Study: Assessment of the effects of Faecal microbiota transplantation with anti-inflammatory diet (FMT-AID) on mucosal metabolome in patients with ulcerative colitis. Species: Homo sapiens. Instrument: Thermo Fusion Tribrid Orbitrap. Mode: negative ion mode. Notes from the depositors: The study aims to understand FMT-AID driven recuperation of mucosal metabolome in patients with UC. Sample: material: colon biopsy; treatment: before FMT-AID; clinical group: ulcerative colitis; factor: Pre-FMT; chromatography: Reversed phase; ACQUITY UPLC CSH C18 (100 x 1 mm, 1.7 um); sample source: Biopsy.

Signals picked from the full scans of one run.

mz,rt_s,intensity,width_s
769.8603,397,1.6e4,9
428.2517,397,1.2e4,7
174.9605,397,8.1e3,16
91.0990,397,5.6e3,16
543.2790,399,1.5e4,7
431.2337,399,1.4e4,18
362.1725,399,9.0e3,7
100.0038,399,8.0e3,85
221.0820,399,8.0e3,59
300.1932,399,6.3e3,9
389.0410,401,5.0e4,9
661.7827,401,4.6e4,9
406.0312,401,2.5e4,9
379.0122,401,1.2e4,9
672.7736,401,1.2e4,7
233.1032,401,1.2e4,12
669.7648,401,1.0e4,7
139.0148,401,7.8e3,12
818.8910,402,6.7e4,7
669.4676,402,2.9e4,11
173.5385,402,2.5e4,21
458.0778,402,2.0e4,123
293.9713,402,1.9e4,41
450.0802,402,1.5e4,126
365.0757,402,1.5e4,55
444.2466,402,1.3e4,9
195.0431,402,1.0e4,37
402.1341,402,8.8e3,7
109.0293,402,5.8e3,18
195.9891,402,5.5e3,27
188.0928,404,6.4e4,9
150.0559,404,6.2e4,43
90.9940,404,4.7e4,34
91.0130,404,4.5e4,18
438.5667,404,2.4e4,108
324.0040,404,2.3e4,39
330.0209,404,2.2e4,39
387.2252,404,2.2e4,11
194.0162,404,1.2e4,37
252.0047,404,1.1e4,43
